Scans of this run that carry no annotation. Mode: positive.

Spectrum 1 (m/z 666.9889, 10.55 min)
strong (>30%): 173.154 283.259 284.812 622.029

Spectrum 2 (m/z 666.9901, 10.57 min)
strong (>30%): 284.813 495.261 663.761

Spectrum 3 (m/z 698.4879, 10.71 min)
strong (>30%): 698.489
medium (5-30%): 365.107 575.500 573.491
weak (<5%): 576.512 190.905 574.492

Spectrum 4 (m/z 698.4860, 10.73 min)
strong (>30%): 698.485
weak (<5%): 575.506 573.485 365.108 203.059 190.901 577.518 313.275

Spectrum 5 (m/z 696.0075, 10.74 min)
strong (>30%): 190.898 173.152 573.488 365.110 693.130 693.466

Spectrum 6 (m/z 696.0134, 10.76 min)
strong (>30%): 190.902 365.101
medium (5-30%): 173.150 693.121 573.494 185.137 115.108

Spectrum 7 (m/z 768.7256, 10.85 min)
strong (>30%): 768.725 520.581
medium (5-30%): 521.590 184.070 522.594
weak (<5%): 724.732

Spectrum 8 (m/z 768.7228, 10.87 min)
strong (>30%): 768.725 520.582 521.582
medium (5-30%): 184.072
weak (<5%): 522.595 765.510 627.539 765.843

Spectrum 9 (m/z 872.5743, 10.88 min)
strong (>30%): 872.575
weak (<5%): 87.043 145.085 475.280

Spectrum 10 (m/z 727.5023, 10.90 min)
strong (>30%): 727.507
medium (5-30%): 685.434 148.998 599.490 686.438 725.496 109.101 647.433 598.485 601.529
weak (<5%): 339.291

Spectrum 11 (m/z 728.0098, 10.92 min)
strong (>30%): 728.010
medium (5-30%): 685.438 599.504 148.996 647.423
weak (<5%): 686.441 725.508 601.526 600.505 109.100 724.471 190.904 605.556

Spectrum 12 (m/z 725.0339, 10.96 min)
strong (>30%): 685.439 148.996 597.484 723.491 599.508 598.499 173.157 686.443
medium (5-30%): 722.479 721.484 721.809

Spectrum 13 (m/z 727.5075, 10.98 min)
strong (>30%): 727.508
medium (5-30%): 685.439
weak (<5%): 725.513 599.500 724.489 686.437 173.153 598.495 148.998 115.109 185.134 601.514 603.533

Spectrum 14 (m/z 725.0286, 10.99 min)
strong (>30%): 723.492 173.154 597.492 685.431 148.998 722.479 601.514 686.447 721.488 599.507
medium (5-30%): 721.823 598.497 575.501

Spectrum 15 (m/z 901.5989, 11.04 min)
strong (>30%): 901.597
weak (<5%): 649.408 417.242 765.492 203.128 229.140 899.614 592.389 87.044 99.079

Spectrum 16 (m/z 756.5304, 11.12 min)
strong (>30%): 756.529
medium (5-30%): 184.073
weak (<5%): 148.997 365.108 173.153

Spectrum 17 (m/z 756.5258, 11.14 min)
strong (>30%): 756.527
medium (5-30%): 184.072
weak (<5%): 173.153 115.110

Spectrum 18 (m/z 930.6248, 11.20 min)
strong (>30%): 930.616
weak (<5%): 649.424 591.381 707.453 765.495 928.147 928.640

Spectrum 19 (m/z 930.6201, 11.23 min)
strong (>30%): 930.621
medium (5-30%): 591.367
weak (<5%): 928.630 823.526 229.144 649.411 928.148 46.970 87.043

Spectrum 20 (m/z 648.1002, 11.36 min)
strong (>30%): 648.106
medium (5-30%): 632.083 632.417 264.270
weak (<5%): 646.546

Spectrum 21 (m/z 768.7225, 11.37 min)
strong (>30%): 768.723 520.579
medium (5-30%): 521.587 522.591 184.074

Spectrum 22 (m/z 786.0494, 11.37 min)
strong (>30%): 786.050
medium (5-30%): 184.073
weak (<5%): 173.153 659.602 783.513

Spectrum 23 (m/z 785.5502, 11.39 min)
strong (>30%): 785.551
weak (<5%): 173.151 184.074 659.597 783.635 185.135

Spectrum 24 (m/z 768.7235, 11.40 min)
strong (>30%): 768.726 520.580
medium (5-30%): 521.582
weak (<5%): 522.584 195.000

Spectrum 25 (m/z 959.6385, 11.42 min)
strong (>30%): 959.638
medium (5-30%): 649.412 591.368
weak (<5%): 905.765 957.670 707.453 417.246

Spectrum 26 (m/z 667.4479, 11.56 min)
strong (>30%): 667.447
medium (5-30%): 664.425 311.294 664.753

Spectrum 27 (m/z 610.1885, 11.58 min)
strong (>30%): 355.070 239.094 285.009 299.061 356.072 167.053
medium (5-30%): 221.084 357.064 149.046 281.048 418.996 286.011 300.060 373.079 73.046 415.039 225.042 344.979 266.998 489.058 416.036 287.006

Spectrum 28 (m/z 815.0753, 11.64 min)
strong (>30%): 815.073
weak (<5%): 184.071 301.215 115.109 813.498

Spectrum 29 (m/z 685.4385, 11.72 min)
strong (>30%): 685.439
weak (<5%): 683.440 683.563

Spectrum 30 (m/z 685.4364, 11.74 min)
strong (>30%): 685.436
weak (<5%): 683.437

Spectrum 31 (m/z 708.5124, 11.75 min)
strong (>30%): 607.393 551.329 663.456 495.266 608.394 664.455 552.332
medium (5-30%): 496.272 439.203 609.404 665.461 553.334
weak (<5%): 705.458 705.539 497.266 666.475 440.208 706.483

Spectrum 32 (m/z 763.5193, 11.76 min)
strong (>30%): 101.070
medium (5-30%): 520.576
weak (<5%): 102.071 59.063 100.111

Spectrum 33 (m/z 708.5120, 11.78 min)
strong (>30%): 551.329 607.391 663.455 495.267 664.456 608.396 552.333
medium (5-30%): 496.269 439.204 609.399 665.463 553.334
weak (<5%): 440.209 383.142 497.279 708.502 686.782 706.465 608.309

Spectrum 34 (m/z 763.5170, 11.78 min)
strong (>30%): 101.070
medium (5-30%): 520.585
weak (<5%): 102.075 135.002 763.519 59.062

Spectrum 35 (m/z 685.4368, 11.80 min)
strong (>30%): 685.437

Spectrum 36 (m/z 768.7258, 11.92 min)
strong (>30%): 768.724 520.583 521.583
medium (5-30%): 522.598
weak (<5%): 765.530

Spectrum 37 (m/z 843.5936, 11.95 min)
strong (>30%): 843.591
weak (<5%): 841.574 416.744

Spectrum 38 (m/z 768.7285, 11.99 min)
strong (>30%): 768.721 520.581
medium (5-30%): 521.585
weak (<5%): 522.586

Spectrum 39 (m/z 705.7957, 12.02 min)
strong (>30%): 705.797
medium (5-30%): 551.326 495.272 690.795 690.473 607.400 663.459 690.131
weak (<5%): 510.332 608.398 649.433 533.335 481.295

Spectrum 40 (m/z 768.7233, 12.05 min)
strong (>30%): 768.724 520.582 521.585
medium (5-30%): 522.593
weak (<5%): 765.508 135.003

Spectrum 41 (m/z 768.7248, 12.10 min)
strong (>30%): 768.723 520.581
medium (5-30%): 521.588 522.591
weak (<5%): 520.499 184.076 534.594

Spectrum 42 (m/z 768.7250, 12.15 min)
strong (>30%): 520.582 768.724 521.583
medium (5-30%): 522.587 101.070
weak (<5%): 184.066

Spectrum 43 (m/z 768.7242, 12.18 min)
strong (>30%): 768.723 520.584
medium (5-30%): 521.589 522.596
weak (<5%): 135.003 101.071 766.759

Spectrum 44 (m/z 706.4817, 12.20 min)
strong (>30%): 706.482
medium (5-30%): 495.265 135.002 663.456 607.391 704.487

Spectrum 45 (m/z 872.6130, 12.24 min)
strong (>30%): 872.613
weak (<5%): 135.001

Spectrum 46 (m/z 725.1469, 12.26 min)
strong (>30%): 725.146 685.437
medium (5-30%): 686.440 148.995 709.477 597.485 687.434 685.340 710.140 709.818 423.266
weak (<5%): 723.495 721.481 706.819 577.516

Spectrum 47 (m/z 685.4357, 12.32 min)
strong (>30%): 685.436
medium (5-30%): 683.434
weak (<5%): 135.001

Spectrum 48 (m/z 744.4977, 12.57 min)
strong (>30%): 744.493
medium (5-30%): 729.159 725.829 741.518 394.243

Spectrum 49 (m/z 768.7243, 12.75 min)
strong (>30%): 768.725 520.581 521.585
medium (5-30%): 522.590

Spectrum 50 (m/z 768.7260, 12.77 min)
strong (>30%): 768.726 520.584
medium (5-30%): 521.589
weak (<5%): 268.296 135.004

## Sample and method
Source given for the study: food metagenome
MS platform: maXis
Extract: ethanol-water
Material: food
Method: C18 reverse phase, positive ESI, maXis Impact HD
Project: GFOP - Food - Plate1-26;28
Accession: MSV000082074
